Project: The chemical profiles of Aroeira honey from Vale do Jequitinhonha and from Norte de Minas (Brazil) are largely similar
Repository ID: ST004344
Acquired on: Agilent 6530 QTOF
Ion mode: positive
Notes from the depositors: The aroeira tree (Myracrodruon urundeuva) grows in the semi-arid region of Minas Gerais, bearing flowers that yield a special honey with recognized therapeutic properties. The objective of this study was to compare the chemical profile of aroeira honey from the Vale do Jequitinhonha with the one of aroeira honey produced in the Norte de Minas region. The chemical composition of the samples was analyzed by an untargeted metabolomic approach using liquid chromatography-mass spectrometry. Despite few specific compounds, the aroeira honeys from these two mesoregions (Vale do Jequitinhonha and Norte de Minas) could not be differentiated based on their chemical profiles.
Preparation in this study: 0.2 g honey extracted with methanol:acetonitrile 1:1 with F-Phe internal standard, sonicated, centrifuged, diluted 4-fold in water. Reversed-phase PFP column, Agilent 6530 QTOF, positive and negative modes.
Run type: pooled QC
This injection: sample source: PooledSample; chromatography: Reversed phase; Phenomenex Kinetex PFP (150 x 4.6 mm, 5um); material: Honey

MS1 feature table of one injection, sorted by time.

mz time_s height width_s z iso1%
249.041 186 1.4e3 16 - -
206.982 186 1.1e3 4 - -
258.133 186 2.0e3 12 - -
513.033 186 1.1e3 12 - -
156.102 187 1.8e3 6 - -
128.107 187 1.8e3 4 - -
172.062 187 1.6e3 4 - -
142.993 187 1.5e3 22 - -
174.113 187 1.4e3 5 - -
101.007 187 1.2e3 7 - -
113.001 187 1.1e3 4 - -
314.086 187 4.0e3 5 - -
298.115 187 3.1e3 10 - -
122.097 187 2.5e3 3 - -
287.074 187 1.6e3 18 - -
307.059 187 1.1e3 6 - -
312.234 187 1.1e3 14 - -
217.127 188 4.5e3 8 - -
212.925 188 2.1e3 35 - -
109.052 188 1.5e3 4 - -
279.156 188 1.2e3 5 - -
511.153 188 1.2e3 4 - -
104.994 188 1.1e3 8 - -
234.988 188 2.2e3 8 - -
140.987 188 1.9e3 7 - -
160.097 188 1.7e3 16 - -
247.042 188 1.6e3 5 - -
149.057 188 1.6e3 5 - -
342.154 188 1.5e3 4 - -
146.022 188 1.2e3 10 - -
310.139 188 1.1e3 7 - -
168.065 189 1.6e3 6 - -
125.071 189 1.5e3 8 - -
242.064 189 1.4e3 4 - -
161.066 189 3.5e3 10 - -
272.966 189 1.5e3 6 - -
207.026 189 1.4e3 5 - -
119.089 189 1.2e3 2 - -
525.137 189 1.1e3 3 - -
265.024 190 3.4e3 43 - -
141.004 190 1.5e3 4 - -
198.112 190 3.2e3 14 - -
170.081 190 1.5e3 6 - -
233.061 190 1.2e3 3 - -
137.964 190 1.1e3 11 - -
437.055 191 1.6e3 14 - -
196.953 191 1.6e3 12 - -
254.994 191 1.7e3 21 - -
290.092 191 1.3e3 9 - -
161.021 191 1.2e3 8 - -
175.919 191 1.2e3 6 - -
369.033 191 1.1e3 6 - -
240.943 192 2.8e3 54 - -
150.112 192 1.3e3 20 - -
367.081 192 1.8e3 5 - -
138.966 192 1.8e3 12 - -
270.098 192 1.3e3 8 - -
261.129 193 1.3e3 7 - -
200.128 193 1.1e3 5 - -
261.031 193 1.1e3 3 - -
329.170 193 2.0e3 12 - -
122.966 193 2.0e3 5 - -
393.298 193 1.7e3 13 - -
297.240 193 1.5e3 12 - -
112.048 193 1.4e3 5 - -
264.995 193 1.3e3 8 - -
923.012 194 2.7e3 13 - -
162.076 194 2.1e3 6 - -
176.967 194 1.7e3 11 - -
144.063 194 1.2e3 7 - -
135.044 194 1.1e3 3 - -
378.178 194 1.9e3 4 - -
315.158 194 1.4e3 7 - -
186.114 195 1.7e3 6 - -
111.044 195 1.5e3 12 - -
180.975 196 1.8e3 34 - -
359.095 196 1.8e3 4 - -
128.986 196 1.4e3 7 - -
239.017 196 1.3e3 10 - -
283.003 196 1.1e3 6 - -
133.010 196 1.1e3 4 - -
442.194 196 2.6e3 4 - -
246.132 196 1.9e3 6 - -
189.011 196 1.7e3 17 - -
114.066 197 2.1e3 12 - -
274.139 197 1.7e3 5 - -
182.965 197 1.4e3 17 - -
116.929 197 1.2e3 4 - -
441.298 197 1.1e3 14 2 89
312.232 197 1.1e3 15 - -
279.160 197 1.3e3 18 - -
126.065 197 1.1e3 3 - -
331.097 198 2.2e3 18 1 31
290.124 198 1.8e3 5 - -
205.028 198 1.2e3 4 - -
150.113 198 1.2e3 8 - -
284.993 198 1.1e3 12 - -
263.074 198 1.1e3 6 - -
353.302 198 1.1e3 10 - -
234.146 199 3.0e3 4 - -
124.992 199 1.5e3 14 - -
280.102 199 1.4e3 4 - -
321.117 199 1.3e3 4 - -
184.097 199 1.2e3 4 - -
261.133 199 1.1e3 5 - -
141.000 200 2.0e3 10 - -
464.373 200 1.6e3 3 1 44
311.139 200 1.5e3 18 - -
112.955 200 1.2e3 10 - -
172.096 200 2.6e3 3 - -
142.087 200 2.2e3 5 - -
187.017 200 1.6e3 9 - -
126.092 200 1.3e3 4 - -
217.067 201 2.7e3 2 - -
140.986 201 2.0e3 12 - -
377.073 201 1.2e3 5 - -
424.181 202 3.8e3 4 - -
200.129 202 3.4e3 4 - -
333.114 202 2.7e3 4 - -
207.030 202 1.3e3 21 - -
116.108 202 1.3e3 4 - -
288.143 202 1.1e3 3 - -
509.148 202 4.5e3 3 - -
393.137 202 4.4e3 3 - -
274.134 202 4.2e3 2 - -
182.081 202 4.1e3 3 - -
130.086 202 3.7e3 3 - -
476.140 202 3.2e3 3 - -
380.192 202 2.8e3 3 - -
276.093 202 2.6e3 5 - -
451.142 202 2.2e3 4 - -
392.191 202 2.1e3 4 - -
140.107 202 2.0e3 4 - -
144.066 202 1.9e3 3 - -
349.110 202 1.9e3 5 - -
374.180 202 1.9e3 4 - -
304.103 202 1.8e3 4 - -
270.100 202 1.7e3 4 - -
318.153 202 1.6e3 3 - -
382.144 202 1.6e3 8 - -
160.134 202 1.6e3 3 - -
504.205 202 1.5e3 3 - -
540.229 202 1.5e3 4 - -
315.154 202 1.4e3 9 - -
522.218 202 1.4e3 3 - -
123.044 202 1.3e3 5 - -
114.092 202 1.3e3 7 - -
182.035 202 1.3e3 4 - -
198.076 202 1.3e3 4 - -
282.119 202 1.2e3 2 - -
105.035 202 1.2e3 10 - -
296.116 202 1.1e3 4 - -
145.010 202 1.1e3 5 - -
296.075 203 4.7e3 4 1 20
292.147 203 4.4e3 4 - -
378.175 203 4.1e3 4 - -
114.057 203 3.8e3 3 - -
192.066 203 3.5e3 3 - -
465.124 203 3.5e3 4 - -
142.050 203 2.9e3 3 - -
436.194 203 2.6e3 4 - -
405.130 203 2.6e3 2 - -
231.084 203 2.2e3 6 - -
180.066 203 2.2e3 2 - -
107.049 203 2.1e3 4 - -
210.078 203 1.9e3 3 - -
460.147 203 1.9e3 3 - -
421.130 203 1.8e3 3 - -
324.155 203 1.7e3 4 - -
358.147 203 1.6e3 5 - -
154.052 203 1.6e3 3 - -
150.058 203 1.5e3 4 - -
374.147 203 1.5e3 2 - -
332.137 203 1.5e3 7 - -
389.108 203 1.4e3 4 - -
377.105 203 1.4e3 5 - -
336.069 203 1.3e3 3 - -
168.067 203 1.3e3 3 - -
214.110 203 1.3e3 3 - -
390.136 203 1.3e3 3 - -
189.015 203 1.2e3 4 - -
490.155 203 1.2e3 5 - -
247.044 203 1.2e3 4 - -
305.084 203 1.2e3 6 - -
167.997 203 1.1e3 3 - -
348.166 203 1.1e3 5 - -
331.099 203 4.1e3 5 - -
241.944 203 2.2e3 72 - -
330.157 203 1.9e3 4 - -
290.157 203 1.9e3 4 - -
247.080 203 1.2e3 2 - -
398.154 204 1.4e3 3 - -
158.153 204 1.3e3 4 - -
319.100 204 1.3e3 4 - -
102.128 204 1.8e3 6 - -
223.061 204 1.2e3 10 - -
126.968 204 1.1e3 22 - -
345.061 205 3.3e3 4 - -
109.944 205 1.7e3 16 - -
260.114 205 1.6e3 10 - -
145.007 205 1.2e3 6 - -
270.970 206 1.5e3 5 - -
150.112 206 1.5e3 12 - -
254.994 206 1.2e3 7 - -
174.129 206 1.4e3 2 - -
204.055 206 1.4e3 8 - -
174.970 206 1.1e3 4 - -
116.071 207 4.5e3 7 - -
275.110 207 1.4e3 5 - -
110.067 207 1.4e3 3 - -
122.950 207 1.1e3 6 - -
196.953 207 1.8e3 29 - -
271.264 207 1.1e3 8 - -
142.948 208 1.5e3 32 - -
122.056 208 1.1e3 9 - -
270.967 208 1.5e3 13 - -
149.061 208 1.3e3 5 - -
218.932 208 1.3e3 32 - -
262.130 209 2.8e3 10 - -
134.060 209 2.5e3 5 - -
122.965 209 1.5e3 10 - -
212.927 209 1.3e3 5 - -
110.009 209 1.3e3 4 - -
303.145 209 1.1e3 24 - -
160.112 210 1.6e3 4 - -
338.342 210 1.2e3 11 - -
217.108 210 1.2e3 16 - -
261.130 210 1.1e3 16 - -
255.267 211 1.3e3 4 - -
414.270 212 1.8e3 17 - -
297.240 212 1.1e3 18 - -
233.137 213 1.1e3 26 - -
294.102 213 1.1e3 12 - -
106.972 214 1.9e3 34 - -
168.952 214 1.2e3 13 - -
124.935 214 1.1e3 11 - -
110.070 214 1.9e3 8 - -
112.995 214 1.1e3 6 - -
122.968 215 1.9e3 22 - -
193.929 216 1.5e3 14 - -
114.066 216 2.2e3 39 - -
114.947 216 1.4e3 10 - -
116.931 216 1.2e3 20 - -
441.298 216 1.2e3 51 - -
198.931 217 1.3e3 7 - -
167.036 217 1.4e3 10 - -
383.151 218 1.1e3 19 - -
152.982 218 1.8e3 29 - -
150.111 218 1.1e3 3 - -
136.061 219 1.5e3 24 - -
254.995 219 1.5e3 16 - -
361.110 220 1.5e3 14 - -
329.172 220 1.4e3 21 - -
240.943 220 3.1e3 262 - -
146.082 221 1.2e3 15 - -
137.046 221 3.3e3 9 - -
238.072 221 2.4e3 9 - -
216.121 221 1.2e3 7 - -
100.956 222 1.2e3 9 - -
130.050 222 3.9e3 12 1 17
256.084 222 1.8e3 11 - -
170.997 222 1.7e3 17 - -
112.999 222 1.1e3 14 - -
198.932 222 1.1e3 7 - -
167.033 224 1.1e3 12 - -
133.928 224 1.6e3 50 - -
279.160 224 1.5e3 20 - -
158.118 224 1.3e3 9 - -
276.146 225 1.1e3 4 - -
265.023 225 2.0e3 31 - -
311.139 225 1.3e3 35 - -
132.102 226 1.4e3 26 - -
149.063 226 1.1e3 4 - -
193.931 227 1.7e3 13 - -
216.124 227 1.2e3 7 - -
142.948 227 1.7e3 27 - -
124.991 228 1.1e3 12 - -
137.964 228 1.1e3 30 - -
116.070 228 2.4e3 8 - -
241.944 228 2.2e3 26 - -
309.124 229 2.2e3 30 - -
137.049 230 1.3e3 4 - -
126.987 231 1.1e3 6 - -
112.955 231 1.2e3 45 - -
204.054 231 1.2e3 3 - -
220.923 231 1.2e3 10 - -
226.071 231 1.1e3 19 - -
132.004 232 1.1e3 19 - -
154.976 232 1.3e3 12 - -
152.071 233 1.6e3 6 - -
122.966 235 2.2e3 5 - -
233.139 235 1.1e3 14 - -
111.044 235 1.1e3 5 - -
140.957 235 3.2e3 129 - -
167.998 235 1.3e3 7 - -
339.127 236 3.7e3 22 - -
152.072 236 1.1e3 7 - -
113.034 237 3.7e3 6 - -
361.112 237 1.1e3 23 - -
140.003 237 1.3e3 6 - -
142.951 238 1.1e3 3 - -
137.046 239 3.6e3 8 - -
100.933 239 2.2e3 25 - -
100.957 239 1.3e3 28 - -
198.930 239 1.3e3 8 - -
168.949 239 1.2e3 12 - -
161.060 239 1.1e3 9 - -
110.069 239 1.5e3 13 - -
329.172 239 1.3e3 30 - -
297.240 239 1.2e3 23 - -
158.996 239 1.1e3 17 - -
315.157 240 1.6e3 23 - -
414.271 240 1.5e3 35 - -
152.981 240 1.5e3 7 - -
121.029 240 2.5e3 11 - -
109.944 240 1.8e3 4 - -
102.128 240 1.2e3 21 - -
250.881 240 1.2e3 14 - -
220.927 240 1.1e3 7 - -
279.158 240 1.1e3 4 - -
122.949 242 1.2e3 9 - -
223.064 242 1.1e3 30 - -
234.149 242 2.8e3 113 - -
110.010 242 1.4e3 5 - -
128.071 243 1.5e3 9 - -
244.941 244 1.9e3 13 - -
218.932 244 1.6e3 8 - -
234.907 244 1.2e3 8 - -
204.057 245 1.3e3 8 - -
137.964 246 1.2e3 3 - -
407.117 246 1.2e3 12 - -
168.953 246 1.2e3 10 - -
216.123 246 1.1e3 13 - -
154.975 247 1.2e3 18 - -
113.002 247 1.1e3 3 - -
441.803 247 1.2e3 26 - -
130.085 247 1.1e3 2 - -
122.947 248 1.1e3 5 - -
138.964 249 3.4e3 120 - -
122.964 249 1.6e3 4 - -
152.979 249 1.6e3 3 - -
116.932 250 1.4e3 9 - -
110.068 250 1.2e3 5 - -
188.999 251 1.1e3 9 - -
113.035 251 3.6e3 7 - -
241.945 251 1.9e3 6 - -
110.071 251 1.6e3 39 - -
254.958 251 1.3e3 8 - -
156.981 253 3.6e3 9 - -
218.136 253 1.7e3 5 - -
144.981 253 1.2e3 9 - -
275.111 254 4.5e3 10 - -
250.880 254 1.3e3 16 - -
337.046 254 1.3e3 7 - -
113.964 254 2.0e3 26 - -
142.948 254 1.5e3 20 - -
142.993 255 1.5e3 6 - -
188.880 255 1.2e3 3 - -
125.928 255 1.1e3 22 - -
236.148 255 1.2e3 4 - -
309.122 257 1.3e3 7 - -
126.987 259 1.1e3 26 - -
180.976 259 1.1e3 11 - -
150.110 260 1.4e3 5 - -
100.956 260 1.4e3 17 - -
134.893 261 2.5e3 78 - -
218.932 262 1.4e3 34 - -
149.064 262 1.3e3 3 - -
265.021 263 1.3e3 4 - -
244.942 264 2.0e3 35 - -
122.946 264 1.3e3 6 - -
220.924 264 1.3e3 23 - -
104.009 264 2.3e3 26 - -
309.125 264 1.5e3 12 - -
234.909 264 1.4e3 15 - -
124.040 265 1.3e3 20 - -
159.067 265 1.1e3 8 - -
112.997 265 1.4e3 8 - -
311.141 265 1.3e3 29 - -
126.968 265 1.2e3 31 - -
338.342 265 1.2e3 29 - -
279.161 266 1.2e3 7 - -
297.238 266 1.3e3 10 - -
273.096 267 2.2e3 10 - -
102.944 267 1.6e3 22 - -
168.951 267 1.2e3 18 - -
160.113 267 1.1e3 4 - -
141.958 268 1.3e3 7 - -
220.922 268 1.2e3 12 - -
126.056 268 1.2e3 9 - -
126.949 268 1.2e3 19 - -
149.059 269 1.5e3 14 - -
124.964 269 1.1e3 9 - -
127.039 270 1.6e3 18 - -
204.056 270 1.4e3 11 - -
152.903 271 3.4e3 178 - -
391.285 271 2.0e3 17 - -
329.174 271 1.3e3 15 - -
193.932 271 1.3e3 3 - -
120.954 272 3.5e3 130 - -
